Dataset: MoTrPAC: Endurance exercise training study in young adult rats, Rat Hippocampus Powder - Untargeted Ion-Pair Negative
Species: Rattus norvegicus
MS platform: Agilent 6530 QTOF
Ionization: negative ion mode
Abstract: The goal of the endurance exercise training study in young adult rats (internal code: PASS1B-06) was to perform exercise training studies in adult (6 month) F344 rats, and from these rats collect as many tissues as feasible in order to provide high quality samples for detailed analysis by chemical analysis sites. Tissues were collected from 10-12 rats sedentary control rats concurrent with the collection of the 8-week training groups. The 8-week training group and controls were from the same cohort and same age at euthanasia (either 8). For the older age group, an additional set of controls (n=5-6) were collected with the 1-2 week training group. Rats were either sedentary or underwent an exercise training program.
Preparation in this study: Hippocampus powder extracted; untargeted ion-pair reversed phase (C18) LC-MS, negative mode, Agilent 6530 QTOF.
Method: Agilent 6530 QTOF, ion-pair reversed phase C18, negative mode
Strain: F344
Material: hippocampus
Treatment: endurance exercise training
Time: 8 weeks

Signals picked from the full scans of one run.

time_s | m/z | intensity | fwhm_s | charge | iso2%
480 | 1043.058 | 2.9e3 | 5 | 1 | -
480 | 1065.041 | 2.3e3 | 5 | - | -
480 | 431.986 | 2.1e3 | 5 | - | -
480 | 434.042 | 1.8e3 | 6 | - | -
480 | 1124.013 | 1.6e3 | 4 | - | -
480 | 1104.039 | 1.3e3 | 4 | - | -
480 | 584.022 | 1.1e3 | 4 | - | -
480 | 970.056 | 1.1e3 | 8 | - | -
480 | 939.004 | 1.0e3 | 4 | - | -
480 | 468.979 | 9.4e2 | 6 | - | -
480 | 933.236 | 9.1e2 | 4 | - | -
480 | 644.015 | 9.0e2 | 5 | - | -
481 | 517.001 | 3.1e3 | 7 | - | -
481 | 797.074 | 2.8e3 | 5 | 1 | -
481 | 1084.069 | 2.4e3 | 4 | - | -
481 | 728.065 | 2.2e3 | 4 | - | -
481 | 983.924 | 2.1e3 | 8 | - | -
481 | 918.043 | 1.6e3 | 10 | - | -
481 | 1140.021 | 1.6e3 | 4 | - | -
481 | 446.933 | 1.4e3 | 5 | - | -
481 | 444.982 | 1.1e3 | 6 | - | -
481 | 985.065 | 1.0e3 | 5 | - | -
481 | 1007.050 | 9.4e2 | 8 | - | -
481 | 829.995 | 9.2e2 | 5 | - | -
482 | 817.000 | 3.9e3 | 5 | - | -
482 | 754.008 | 3.1e3 | 4 | - | -
482 | 532.010 | 3.1e3 | 6 | - | -
482 | 1080.581 | 2.8e3 | 4 | - | -
482 | 910.059 | 2.5e3 | 4 | - | -
482 | 1134.046 | 2.4e3 | 5 | - | -
482 | 1092.074 | 2.2e3 | 4 | - | -
482 | 1073.583 | 2.2e3 | 6 | - | -
482 | 466.003 | 1.9e3 | 5 | - | -
482 | 1148.020 | 1.8e3 | 4 | - | -
482 | 1077.070 | 1.5e3 | 4 | - | -
482 | 845.006 | 1.5e3 | 5 | - | -
482 | 348.060 | 1.5e3 | 5 | - | -
482 | 1106.045 | 1.4e3 | 4 | - | -
482 | 462.964 | 1.0e3 | 4 | - | -
482 | 784.982 | 1.0e3 | 4 | - | -
482 | 851.976 | 1.0e3 | 5 | - | -
485 | 1090.169 | 3.4e3 | 4 | - | -
485 | 733.081 | 3.4e3 | 4 | 1 | -
485 | 466.035 | 2.1e3 | 4 | - | -
485 | 749.096 | 1.9e3 | 5 | - | -
485 | 763.060 | 1.7e3 | 5 | - | -
485 | 1154.109 | 1.7e3 | 6 | - | -
485 | 1196.084 | 1.5e3 | 5 | - | -
485 | 708.068 | 1.3e3 | 5 | - | -
485 | 461.977 | 1.3e3 | 6 | - | -
485 | 1076.155 | 1.1e3 | 6 | - | -
485 | 791.051 | 1.0e3 | 6 | - | -
485 | 902.263 | 1.0e3 | 4 | - | -
485 | 1093.115 | 1.0e3 | 5 | - | -
485 | 827.051 | 1.0e3 | 7 | - | -
485 | 933.305 | 9.3e2 | 7 | - | -
486 | 833.065 | 2.8e3 | 5 | 1 | -
486 | 754.061 | 2.4e3 | 6 | 1 | -
486 | 848.034 | 1.5e3 | 5 | - | -
486 | 1124.087 | 1.4e3 | 4 | - | -
486 | 432.018 | 1.2e3 | 5 | - | -
486 | 802.044 | 1.1e3 | 6 | - | -
486 | 770.021 | 9.7e2 | 7 | - | -
486 | 776.043 | 9.2e2 | 5 | - | -
486 | 482.009 | 8.9e2 | 4 | - | -
487 | 917.047 | 2.0e3 | 7 | - | -
487 | 336.017 | 1.5e3 | 7 | - | -
487 | 1128.084 | 1.3e3 | 6 | - | -
487 | 1106.103 | 1.1e3 | 7 | - | -
487 | 684.063 | 1.1e3 | 11 | - | -
487 | 448.031 | 9.7e2 | 6 | - | -
488 | 699.074 | 2.3e3 | 9 | 1 | -
488 | 1062.128 | 1.2e3 | 8 | - | -
488 | 839.037 | 1.0e3 | 6 | - | -
488 | 952.026 | 1.0e3 | 7 | - | -
489 | 721.056 | 2.7e3 | 6 | - | -
490 | 743.040 | 1.1e3 | 8 | - | -
491 | 59.015 | 1.1e3 | 12 | - | -
493 | 463.011 | 1.1e3 | 8 | - | -
493 | 507.977 | 9.7e2 | 6 | - | -
494 | 554.204 | 1.2e3 | 7 | 1 | -
498 | 983.994 | 2.6e3 | 26 | 1 | -
501 | 519.051 | 9.5e2 | 8 | - | -
501 | 611.144 | 9.5e2 | 24 | - | -
501 | 797.130 | 8.9e2 | 8 | - | -
502 | 61.989 | 4.1e3 | 10 | - | -
502 | 434.072 | 2.7e3 | 7 | - | -
502 | 161.914 | 9.1e2 | 14 | - | -
503 | 116.929 | 1.1e3 | 23 | - | -
504 | 658.258 | 9.0e2 | 12 | - | -
505 | 130.945 | 1.7e3 | 7 | - | -
505 | 589.975 | 1.0e3 | 8 | - | -
508 | 781.137 | 1.5e3 | 4 | - | -
509 | 532.044 | 3.5e3 | 4 | - | -
509 | 670.092 | 2.4e3 | 12 | - | -
509 | 461.998 | 2.0e3 | 12 | - | -
509 | 907.608 | 1.8e3 | 12 | - | -
509 | 953.145 | 1.7e3 | 4 | - | -
509 | 1118.084 | 1.4e3 | 14 | - | -
509 | 809.061 | 9.4e2 | 12 | - | -
509 | 445.033 | 9.1e2 | 5 | - | -
510 | 1056.185 | 4.1e3 | 13 | - | -
510 | 504.046 | 3.7e3 | 13 | - | -
510 | 1070.650 | 3.2e3 | 11 | - | -
510 | 731.076 | 3.1e3 | 11 | 1 | -
510 | 1081.640 | 2.7e3 | 11 | - | -
510 | 666.101 | 2.5e3 | 10 | - | -
510 | 319.039 | 2.2e3 | 9 | - | -
510 | 1063.669 | 2.2e3 | 10 | - | -
510 | 1098.099 | 2.0e3 | 11 | - | -
510 | 60.904 | 1.7e3 | 9 | - | -
510 | 749.038 | 1.7e3 | 12 | - | -
510 | 1097.104 | 1.6e3 | 11 | - | -
510 | 472.085 | 1.5e3 | 10 | - | -
510 | 63.134 | 1.4e3 | 8 | - | -
510 | 67.033 | 1.2e3 | 8 | - | -
510 | 900.626 | 1.1e3 | 10 | - | -
510 | 751.037 | 1.1e3 | 7 | - | -
510 | 795.059 | 1.1e3 | 4 | - | -
510 | 458.069 | 1.0e3 | 5 | - | -
510 | 62.973 | 9.2e2 | 5 | - | -
511 | 587.149 | 4.2e3 | 8 | 1 | -
511 | 62.226 | 3.2e3 | 7 | - | -
511 | 62.334 | 2.3e3 | 7 | - | -
511 | 61.856 | 2.0e3 | 8 | - | -
511 | 1013.163 | 1.9e3 | 8 | - | -
511 | 79.149 | 1.9e3 | 6 | - | -
511 | 793.046 | 1.9e3 | 12 | - | -
511 | 707.136 | 1.7e3 | 11 | - | -
511 | 81.811 | 1.7e3 | 7 | - | -
511 | 537.081 | 1.6e3 | 9 | - | -
511 | 90.814 | 1.5e3 | 5 | - | -
511 | 1077.181 | 1.5e3 | 12 | - | -
511 | 80.446 | 1.5e3 | 8 | - | -
511 | 125.518 | 1.2e3 | 5 | - | -
511 | 81.753 | 1.1e3 | 5 | - | -
511 | 91.605 | 9.2e2 | 4 | - | -
512 | 61.062 | 4.3e3 | 7 | - | -
512 | 61.697 | 4.1e3 | 7 | - | -
512 | 59.802 | 3.3e3 | 7 | - | -
512 | 59.880 | 3.3e3 | 7 | - | -
512 | 60.010 | 3.2e3 | 5 | - | -
512 | 61.616 | 3.1e3 | 6 | - | -
512 | 79.267 | 3.1e3 | 6 | - | -
512 | 1059.157 | 3.0e3 | 9 | 2 | -
512 | 124.245 | 2.9e3 | 6 | - | -
512 | 61.221 | 2.9e3 | 7 | - | -
512 | 61.167 | 2.7e3 | 6 | - | -
512 | 60.063 | 2.6e3 | 5 | - | -
512 | 79.327 | 2.6e3 | 4 | - | -
512 | 89.744 | 2.4e3 | 6 | - | -
512 | 80.507 | 2.4e3 | 8 | - | -
512 | 100.741 | 2.1e3 | 4 | - | -
512 | 91.794 | 2.0e3 | 6 | - | -
512 | 63.373 | 1.9e3 | 9 | - | -
512 | 100.679 | 1.9e3 | 5 | - | -
512 | 62.282 | 1.8e3 | 6 | - | -
512 | 443.985 | 1.8e3 | 10 | - | -
512 | 102.238 | 1.8e3 | 5 | - | -
512 | 79.385 | 1.8e3 | 6 | - | -
512 | 80.684 | 1.8e3 | 6 | - | -
512 | 60.746 | 1.7e3 | 5 | - | -
512 | 60.826 | 1.6e3 | 6 | - | -
512 | 100.872 | 1.5e3 | 5 | - | -
512 | 61.273 | 1.5e3 | 5 | - | -
512 | 144.469 | 1.5e3 | 5 | - | -
512 | 80.742 | 1.5e3 | 6 | - | -
512 | 60.864 | 1.5e3 | 4 | - | -
512 | 124.456 | 1.5e3 | 5 | - | -
512 | 107.632 | 1.4e3 | 6 | - | -
512 | 60.787 | 1.3e3 | 4 | - | -
512 | 127.431 | 1.3e3 | 6 | - | -
512 | 106.438 | 1.2e3 | 6 | - | -
512 | 75.262 | 1.2e3 | 4 | - | -
512 | 100.937 | 1.2e3 | 4 | - | -
512 | 107.527 | 1.2e3 | 5 | - | -
512 | 76.172 | 1.1e3 | 5 | - | -
512 | 106.531 | 1.1e3 | 4 | - | -
512 | 106.579 | 1.1e3 | 5 | - | -
512 | 80.803 | 1.0e3 | 5 | - | -
512 | 92.826 | 1.0e3 | 8 | - | -
513 | 61.115 | 4.1e3 | 6 | - | -
513 | 60.037 | 3.9e3 | 6 | - | -
513 | 59.908 | 3.8e3 | 5 | - | -
513 | 60.116 | 3.4e3 | 7 | - | -
513 | 80.565 | 2.5e3 | 7 | - | -
513 | 59.853 | 2.5e3 | 7 | - | -
513 | 79.209 | 2.4e3 | 5 | - | -
513 | 80.625 | 2.3e3 | 6 | - | -
513 | 63.293 | 1.9e3 | 9 | - | -
513 | 61.538 | 1.7e3 | 9 | - | -
513 | 102.108 | 1.6e3 | 6 | - | -
513 | 91.699 | 1.6e3 | 7 | - | -
513 | 90.765 | 1.6e3 | 5 | - | -
513 | 126.685 | 1.4e3 | 6 | - | -
513 | 79.440 | 1.4e3 | 5 | - | -
513 | 75.141 | 1.3e3 | 8 | - | -
513 | 105.056 | 1.3e3 | 7 | - | -
513 | 126.790 | 1.3e3 | 5 | - | -
513 | 108.579 | 1.3e3 | 4 | - | -
513 | 124.350 | 1.2e3 | 5 | - | -
513 | 124.138 | 1.2e3 | 4 | - | -
513 | 93.862 | 1.1e3 | 7 | - | -
513 | 1054.197 | 1.1e3 | 6 | - | -
513 | 51.300 | 1.1e3 | 7 | - | -
513 | 125.357 | 1.0e3 | 5 | - | -
513 | 60.955 | 1.0e3 | 6 | - | -
514 | 429.063 | 3.6e3 | 13 | - | -
514 | 61.776 | 3.0e3 | 8 | - | -
514 | 885.626 | 2.1e3 | 9 | 2 | -
514 | 897.117 | 2.0e3 | 10 | - | -
514 | 81.932 | 1.8e3 | 5 | - | -
514 | 63.403 | 1.6e3 | 8 | - | -
514 | 103.610 | 1.6e3 | 7 | - | -
514 | 91.886 | 1.5e3 | 7 | - | -
514 | 62.385 | 1.4e3 | 6 | - | -
514 | 126.578 | 1.3e3 | 6 | - | -
514 | 51.227 | 1.2e3 | 8 | - | -
514 | 93.769 | 1.1e3 | 9 | - | -
514 | 1140.107 | 1.1e3 | 10 | - | -
514 | 65.395 | 1.1e3 | 9 | - | -
514 | 64.422 | 1.0e3 | 8 | - | -
515 | 1096.102 | 4.2e3 | 11 | - | -
515 | 888.634 | 4.0e3 | 11 | 2 | -
515 | 1070.150 | 3.7e3 | 10 | 1 | -
515 | 348.061 | 3.5e3 | 11 | - | -
515 | 63.454 | 3.4e3 | 8 | - | -
515 | 429.060 | 3.0e3 | 11 | - | -
515 | 558.065 | 2.4e3 | 9 | - | -
515 | 64.260 | 1.7e3 | 7 | - | -
515 | 62.493 | 1.6e3 | 8 | - | -
515 | 63.616 | 1.5e3 | 5 | - | -
515 | 65.233 | 1.5e3 | 9 | - | -
515 | 54.502 | 1.5e3 | 8 | - | -
515 | 128.927 | 1.4e3 | 7 | - | -
515 | 63.346 | 1.4e3 | 7 | - | -
515 | 127.287 | 1.3e3 | 5 | - | -
515 | 83.185 | 1.3e3 | 8 | - | -
515 | 52.927 | 1.2e3 | 7 | - | -
515 | 82.049 | 1.1e3 | 5 | - | -
515 | 65.314 | 1.1e3 | 10 | - | -
515 | 65.153 | 1.1e3 | 9 | - | -
516 | 899.625 | 3.7e3 | 11 | 2 | -
516 | 1160.139 | 3.1e3 | 12 | 1 | -
516 | 1081.140 | 2.9e3 | 7 | 1 | -
516 | 432.036 | 2.7e3 | 16 | - | -
516 | 368.039 | 2.3e3 | 13 | - | -
516 | 1092.129 | 1.9e3 | 13 | 2 | -
516 | 576.074 | 1.8e3 | 12 | - | -
516 | 63.534 | 1.5e3 | 9 | - | -
516 | 507.021 | 1.4e3 | 14 | - | -
516 | 66.539 | 1.1e3 | 7 | - | -
516 | 65.884 | 1.1e3 | 7 | - | -
516 | 53.002 | 1.1e3 | 9 | - | -
516 | 65.071 | 9.0e2 | 8 | - | -
517 | 794.060 | 3.1e3 | 14 | - | -
517 | 513.037 | 3.1e3 | 16 | - | -
517 | 1084.649 | 2.8e3 | 7 | - | -
517 | 896.616 | 2.7e3 | 10 | - | -
517 | 1106.128 | 2.5e3 | 9 | 1 | -
517 | 797.103 | 2.2e3 | 13 | - | -
517 | 1122.097 | 1.4e3 | 9 | - | -
517 | 942.113 | 1.3e3 | 7 | - | -
517 | 466.014 | 1.1e3 | 13 | - | -
517 | 1198.091 | 1.0e3 | 6 | - | -
517 | 939.102 | 9.2e2 | 4 | - | -
518 | 1163.106 | 3.3e3 | 8 | - | -
518 | 526.028 | 3.2e3 | 15 | - | -
518 | 546.064 | 3.2e3 | 6 | - | -
518 | 535.019 | 2.6e3 | 10 | - | -
518 | 819.085 | 2.5e3 | 10 | - | -
518 | 1182.123 | 2.1e3 | 9 | 1 | -
518 | 816.047 | 2.0e3 | 14 | 1 | -
518 | 453.017 | 1.9e3 | 7 | - | -
518 | 953.147 | 1.7e3 | 6 | - | -
518 | 586.049 | 1.5e3 | 17 | - | -
518 | 822.060 | 1.5e3 | 18 | - | -
518 | 710.119 | 1.2e3 | 7 | - | -
518 | 1057.175 | 1.1e3 | 6 | - | -
518 | 815.024 | 1.0e3 | 7 | - | -
518 | 1162.085 | 9.4e2 | 14 | - | -
519 | 516.012 | 3.6e3 | 11 | - | -
519 | 1011.311 | 2.1e3 | 12 | 1 | -
519 | 608.029 | 1.7e3 | 9 | - | -
519 | 1185.094 | 1.7e3 | 7 | - | -
519 | 835.058 | 1.7e3 | 18 | - | -
519 | 529.003 | 1.6e3 | 15 | - | -
519 | 920.033 | 1.2e3 | 12 | - | -
520 | 885.056 | 3.4e3 | 10 | 1 | -
520 | 1040.037 | 1.3e3 | 10 | - | -
520 | 614.046 | 1.3e3 | 14 | - | -
520 | 986.002 | 1.2e3 | 9 | - | -
520 | 611.004 | 1.0e3 | 7 | - | -
521 | 970.034 | 1.7e3 | 8 | 1 | -
521 | 879.037 | 1.4e3 | 8 | - | -
521 | 683.080 | 1.3e3 | 9 | - | -
521 | 617.021 | 1.1e3 | 11 | - | -
521 | 1191.104 | 1.1e3 | 6 | - | -
521 | 1096.288 | 1.0e3 | 11 | - | -
521 | 997.115 | 9.8e2 | 5 | - | -
521 | 685.965 | 9.5e2 | 20 | - | -
522 | 600.988 | 1.7e3 | 10 | - | -
522 | 537.995 | 1.2e3 | 11 | - | -
523 | 705.060 | 1.3e3 | 9 | - | -
525 | 506.157 | 2.9e3 | 6 | 1 | -
525 | 528.138 | 8.9e2 | 7 | - | -
526 | 875.198 | 1.2e3 | 5 | - | -
527 | 463.013 | 1.1e3 | 17 | - | -
532 | 1051.948 | 1.1e3 | 19 | - | -
533 | 130.945 | 1.4e3 | 11 | - | -
535 | 580.140 | 9.5e2 | 5 | - | -
539 | 1002.171 | 3.5e3 | 4 | - | -
539 | 962.183 | 3.4e3 | 4 | - | -
539 | 671.077 | 2.7e3 | 3 | - | -
539 | 1140.287 | 9.3e2 | 4 | - | -
540 | 306.077 | 4.2e3 | 7 | 1 | -
540 | 1118.304 | 1.6e3 | 4 | - | -
540 | 871.172 | 1.4e3 | 8 | - | -
540 | 1102.744 | 1.4e3 | 8 | - | -
540 | 753.084 | 1.4e3 | 4 | - | -
540 | 802.313 | 1.2e3 | 14 | - | -
540 | 731.104 | 1.2e3 | 4 | - | -
540 | 1101.739 | 1.1e3 | 4 | - | -
540 | 733.055 | 1.0e3 | 4 | - | -
540 | 739.025 | 1.0e3 | 8 | - | -
541 | 844.358 | 2.2e3 | 11 | - | -
542 | 917.221 | 1.9e3 | 6 | 2 | -
542 | 948.172 | 1.8e3 | 10 | 1 | -
542 | 928.213 | 1.5e3 | 8 | 2 | -
542 | 507.147 | 1.3e3 | 4 | - | -
542 | 668.067 | 1.0e3 | 8 | - | -
542 | 64.046 | 9.4e2 | 4 | - | -
543 | 1091.755 | 1.7e3 | 9 | - | -
544 | 669.062 | 2.0e3 | 11 | - | -
544 | 1090.753 | 1.5e3 | 10 | - | -
544 | 974.202 | 1.3e3 | 15 | - | -
544 | 272.088 | 1.1e3 | 6 | - | -
544 | 709.120 | 1.0e3 | 10 | - | -
545 | 667.065 | 2.5e3 | 12 | - | -
545 | 261.074 | 2.2e3 | 6 | - | -
545 | 895.204 | 1.3e3 | 7 | - | -
545 | 482.101 | 1.2e3 | 8 | - | -
546 | 773.197 | 2.5e3 | 8 | 1 | -
546 | 1166.274 | 1.5e3 | 6 | 1 | -
546 | 275.090 | 1.4e3 | 8 | - | -
546 | 661.127 | 1.4e3 | 8 | - | -
546 | 881.191 | 1.2e3 | 7 | - | -
546 | 845.361 | 1.1e3 | 10 | 1 | -
546 | 651.097 | 1.1e3 | 15 | - | -
546 | 395.087 | 1.1e3 | 8 | - | -
547 | 1007.239 | 2.2e3 | 5 | 1 | 46
547 | 303.120 | 2.0e3 | 5 | - | -
547 | 740.086 | 1.7e3 | 9 | - | -
547 | 939.203 | 9.9e2 | 11 | 2 | -
547 | 733.046 | 9.7e2 | 9 | - | -
547 | 1029.220 | 9.0e2 | 7 | - | -
548 | 247.057 | 1.7e3 | 8 | - | -
549 | 485.103 | 3.0e3 | 8 | - | -
549 | 1097.252 | 1.9e3 | 5 | 1 | 55
549 | 903.176 | 1.1e3 | 5 | - | -
549 | 893.177 | 9.6e2 | 6 | 1 | -
550 | 486.100 | 1.1e3 | 9 | - | -
550 | 734.070 | 9.0e2 | 11 | - | -
551 | 1038.021 | 3.4e3 | 6 | 1 | -
551 | 397.038 | 1.3e3 | 8 | - | -
552 | 1170.205 | 1.3e3 | 5 | 1 | 43
552 | 1149.223 | 9.5e2 | 6 | 1 | -
552 | 564.064 | 8.9e2 | 10 | - | -
553 | 117.020 | 2.7e3 | 9 | - | -
553 | 304.062 | 2.2e3 | 6 | - | -
553 | 882.110 | 1.2e3 | 5 | - | -
553 | 1191.226 | 8.9e2 | 5 | - | -
554 | 866.144 | 3.8e3 | 7 | 1 | -
554 | 1033.216 | 2.7e3 | 4 | - | -
554 | 1099.164 | 1.6e3 | 3 | - | -
554 | 421.064 | 1.0e3 | 5 | - | -
555 | 1077.180 | 1.9e3 | 6 | - | -
555 | 768.127 | 1.3e3 | 9 | - | -
555 | 654.083 | 9.9e2 | 4 | - | -
555 | 955.974 | 9.5e2 | 7 | - | -
556 | 1079.178 | 2.4e3 | 4 | 1 | -
556 | 1035.211 | 2.0e3 | 6 | - | -
556 | 236.024 | 1.9e3 | 7 | - | -
556 | 888.124 | 1.9e3 | 7 | - | -
557 | 824.180 | 3.9e3 | 8 | 1 | -
557 | 868.140 | 2.7e3 | 5 | - | -
557 | 61.990 | 1.6e3 | 8 | - | -
557 | 711.103 | 1.5e3 | 4 | - | -
557 | 931.137 | 1.4e3 | 4 | - | -
557 | 953.118 | 1.3e3 | 4 | - | -
557 | 718.143 | 1.3e3 | 8 | 1 | -
558 | 815.107 | 3.4e3 | 5 | 1 | -
558 | 720.099 | 2.8e3 | 5 | - | -
558 | 711.031 | 2.4e3 | 5 | - | -
558 | 859.070 | 2.0e3 | 4 | - | -
558 | 717.125 | 1.8e3 | 5 | - | -
558 | 683.167 | 1.6e3 | 5 | - | -
558 | 982.183 | 1.6e3 | 4 | - | -
558 | 322.045 | 1.6e3 | 6 | - | -
558 | 783.097 | 1.5e3 | 4 | - | -
